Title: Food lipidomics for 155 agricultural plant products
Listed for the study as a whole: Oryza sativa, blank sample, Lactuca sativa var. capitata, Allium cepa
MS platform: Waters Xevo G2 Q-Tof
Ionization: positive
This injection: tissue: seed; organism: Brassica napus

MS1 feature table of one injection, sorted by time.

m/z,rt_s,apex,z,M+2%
862.714,391,3.7e2,-,-
418.232,391,3.4e2,-,-
371.317,392,1.3e3,-,-
959.790,392,9.5e2,-,-
400.348,392,6.4e2,-,-
182.189,392,4.2e2,-,-
990.834,392,4.1e2,-,-
997.794,392,4.0e2,-,-
871.732,392,4.0e2,-,-
673.574,392,3.6e2,-,-
937.756,392,6.3e2,-,-
997.832,392,4.9e2,-,-
1014.834,392,3.7e2,1,-
519.302,392,6.9e2,-,-
946.783,392,6.7e2,-,-
478.377,392,4.0e2,-,-
485.431,392,3.5e2,-,-
171.149,392,1.7e3,-,-
711.632,392,1.3e3,-,-
720.633,392,9.2e2,-,-
934.783,392,7.5e2,-,-
861.732,392,6.4e2,-,-
962.757,392,6.3e2,-,-
938.748,392,4.7e2,-,-
888.772,392,4.4e2,-,-
1056.893,392,4.3e2,-,-
171.131,392,3.7e2,-,-
416.368,392,3.4e2,-,-
420.319,393,2.0e3,-,-
671.625,393,1.2e3,-,-
193.145,393,1.1e3,-,-
977.824,393,1.1e3,-,-
653.588,393,9.5e2,-,-
635.574,393,9.3e2,-,-
939.774,393,7.0e2,-,-
654.595,393,6.8e2,-,-
413.267,393,6.7e2,-,-
207.160,393,5.9e2,-,-
860.699,393,5.3e2,-,-
961.745,393,5.2e2,-,-
